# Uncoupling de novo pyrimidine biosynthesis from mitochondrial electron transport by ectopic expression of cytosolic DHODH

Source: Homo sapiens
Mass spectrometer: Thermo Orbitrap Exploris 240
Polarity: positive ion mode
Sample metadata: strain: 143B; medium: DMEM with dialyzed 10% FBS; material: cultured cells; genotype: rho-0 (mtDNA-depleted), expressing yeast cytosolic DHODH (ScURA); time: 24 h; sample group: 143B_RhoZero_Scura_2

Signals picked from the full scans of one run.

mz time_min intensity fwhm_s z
440.963 10.17 6.2e4 12 -
322.993 10.19 1.1e6 9 1
362.985 10.19 7.1e5 13 1
483.992 10.19 7.1e5 11 1
606.085 10.19 2.6e5 11 1
702.982 10.19 2.1e5 8 1
516.967 10.19 2.0e5 11 -
538.949 10.19 1.9e5 14 -
505.974 10.19 1.8e5 12 -
724.964 10.19 1.2e5 9 -
560.931 10.19 1.2e5 15 -
306.075 10.19 8.6e4 17 -
400.970 10.19 8.4e4 10 -
212.089 10.19 7.9e4 24 -
505.961 10.19 7.9e4 11 -
574.073 10.19 6.9e4 15 -
400.941 10.19 6.6e4 15 -
341.003 10.20 7.9e5 11 1
681.000 10.20 1.9e5 8 -
419.977 10.22 6.9e4 10 -
482.944 10.22 6.6e4 13 -
369.250 10.27 9.7e5 14 1
185.128 10.27 4.1e5 15 2
857.872 10.27 6.3e4 18 -
351.151 10.30 2.6e5 8 1
225.168 10.30 6.9e4 373 -
189.160 10.31 7.9e5 11 1
328.075 10.31 6.9e5 8 1
263.087 10.31 2.3e5 8 -
371.014 10.31 1.3e5 14 -
392.996 10.31 1.0e5 10 -
344.049 10.31 6.4e4 8 -
164.128 10.33 4.1e5 15 1
353.003 10.33 1.6e5 12 -
414.978 10.33 7.1e4 12 -
350.057 10.34 1.0e5 8 -
179.128 10.34 7.0e4 14 -
158.986 10.36 8.8e4 115 -
857.772 10.36 6.4e4 8 -
357.250 10.38 1.3e5 15 -
424.102 10.39 3.9e5 9 1
446.084 10.39 1.2e5 8 -
142.948 10.44 2.5e5 62 -
401.025 10.44 8.1e4 9 -
659.594 10.45 1.1e5 5 -
383.014 10.45 9.5e4 11 -
262.907 10.47 1.0e5 22 -
423.007 10.47 6.4e4 10 -
146.165 10.49 7.5e5 15 -
243.158 10.50 4.3e5 15 2
115.964 10.52 1.1e5 101 -
156.981 10.53 7.5e4 156 -
128.954 10.56 3.2e5 16 -
164.930 10.56 3.0e5 20 -
186.912 10.56 1.3e5 17 -
62.982 10.56 7.3e4 57 -
168.946 10.56 6.1e4 18 -
598.068 10.61 8.6e5 10 1
405.010 10.61 4.8e5 9 1
603.024 10.61 4.4e5 11 1
581.042 10.61 1.3e5 10 -
422.036 10.61 1.3e5 10 -
585.960 10.61 6.6e4 11 -
567.962 10.63 3.0e5 13 1
625.006 10.63 1.7e5 11 1
589.944 10.63 7.2e4 14 -
213.095 10.63 6.6e4 23 -
563.978 10.64 1.8e5 13 1
596.945 10.64 1.2e5 11 -
545.968 10.64 1.1e5 12 1
569.056 10.64 6.4e4 12 -
545.980 10.66 8.0e5 11 1
699.962 10.66 1.5e5 12 -
561.944 10.66 1.4e5 12 -
212.089 10.66 7.2e4 17 -
161.128 10.67 7.0e5 6 -
133.097 10.67 3.4e5 15 -
116.071 10.67 2.0e5 18 -
721.946 10.67 1.0e5 12 -
583.926 10.67 6.9e4 12 -
115.087 10.67 6.6e4 19 -
562.994 10.67 6.5e4 11 -
144.102 10.72 9.3e4 14 -
196.118 10.75 2.9e5 38 -
162.132 10.75 6.3e4 11 -
229.155 10.80 9.2e4 31 -
156.991 10.83 2.3e5 119 -
194.085 10.86 1.0e6 9 -
146.165 10.89 7.7e5 23 1
176.971 10.91 9.0e5 35 -
176.971 10.97 1.1e6 4 -
194.085 10.97 9.5e5 4 -
340.894 10.97 1.6e5 36 -
240.144 10.99 1.0e5 7 -
362.876 11.00 6.8e4 31 -
139.018 11.05 1.1e5 238 -
318.912 11.05 9.3e4 35 -
157.988 11.05 9.2e4 256 -
264.899 11.05 7.8e4 37 -
123.040 11.07 1.1e5 262 -
216.632 11.10 1.2e5 12 -
487.213 11.11 1.1e5 12 -
198.953 11.13 1.1e6 18 -
194.085 11.14 1.1e6 10 -
247.165 11.14 6.3e5 22 -
276.931 11.14 8.1e4 34 -
137.074 11.16 2.2e5 15 -
188.176 11.16 1.2e5 39 -
236.909 11.18 9.0e4 34 -
137.075 11.19 2.0e5 8 -
137.076 11.19 1.5e5 5 -
255.098 11.21 6.2e5 18 1
220.133 11.21 1.2e5 369 -
322.077 11.22 5.7e5 9 1
344.059 11.22 2.5e5 9 -
367.135 11.22 1.3e5 8 -
248.169 11.22 6.2e4 22 -
410.041 11.25 1.4e5 205 -
779.883 11.25 6.7e4 4 -
137.067 11.27 2.0e5 7 -
440.863 11.27 1.0e5 28 -
714.476 11.35 1.3e5 6 -
191.077 11.38 1.6e5 13 -
212.089 11.38 9.9e4 18 -
257.153 11.39 1.1e5 178 -
213.095 11.39 7.8e4 52 -
543.005 11.41 1.8e5 15 -
169.095 11.41 8.6e4 14 -
345.059 11.43 6.0e5 13 1
367.041 11.43 2.5e5 15 -
389.023 11.43 9.1e4 12 -
212.101 11.43 7.8e4 21 -
718.970 11.43 7.2e4 18 -
130.086 11.44 6.3e5 11 1
521.023 11.44 3.5e5 15 1
358.201 11.44 2.5e5 8 1
696.988 11.44 1.3e5 16 -
499.041 11.46 4.3e5 15 1
84.081 11.46 3.1e5 16 -
323.077 11.46 1.8e5 13 -
428.250 11.46 6.3e4 14 2
675.005 11.47 8.6e4 15 -
212.089 11.49 8.3e4 23 -
564.987 11.50 6.9e4 15 -
240.144 11.52 1.1e5 7 -
128.071 11.58 9.6e4 36 -
714.476 11.58 6.7e4 7 -
275.913 11.66 9.3e4 62 -
212.089 11.71 9.2e4 31 -
252.163 11.75 4.8e5 13 2
212.099 11.75 1.6e5 8 -
197.101 11.83 1.6e5 12 -
175.123 11.83 1.4e5 9 -
175.114 11.83 1.2e5 13 -
158.092 11.83 1.1e5 13 -
108.056 11.83 6.4e4 23 -
127.098 11.83 6.3e4 13 -
373.065 11.85 1.3e5 12 -
163.133 11.85 1.0e5 893 -
176.116 11.86 2.5e5 13 -
112.087 11.86 1.0e5 47 -
157.080 11.88 2.5e5 79 -
714.476 11.88 8.7e4 11 -
212.090 11.89 8.8e4 6 -
175.112 11.89 6.9e4 12 -
130.098 11.91 8.5e4 17 -
527.047 11.91 7.8e4 12 -
387.961 11.94 9.6e4 58 -
70.065 11.94 6.1e4 96 -
314.217 11.96 6.4e4 379 -
253.023 11.97 1.6e5 68 -
714.810 12.02 9.8e4 11 -
428.276 12.08 9.6e4 289 -
209.033 12.11 7.2e4 67 -
255.018 12.11 6.5e4 64 -
110.071 12.13 2.6e5 81 -
416.873 12.14 1.1e5 161 -
563.925 12.16 8.2e4 68 -
277.199 12.24 3.2e5 380 -
212.089 12.24 9.2e4 34 -
394.891 12.35 6.6e4 154 -
184.181 12.43 6.8e4 228 -
240.143 12.49 1.2e5 79 -
714.643 12.53 6.1e4 9 -
431.909 12.71 1.0e5 148 -
240.144 12.72 9.1e4 9 -
408.855 12.74 1.1e5 152 -
255.945 12.78 1.9e5 190 -
239.967 12.81 9.9e4 164 -
240.152 12.85 6.9e4 45 -
574.827 12.86 9.2e4 154 -
353.939 12.91 1.4e5 146 -
388.182 12.92 8.2e4 132 -
176.967 12.92 6.1e4 47 -
315.942 13.00 1.4e5 168 -
566.845 13.00 1.3e5 129 -
374.905 13.02 1.2e5 141 -
212.089 13.02 9.2e4 52 -
390.891 13.02 7.5e4 151 -
284.197 13.05 6.7e5 306 -
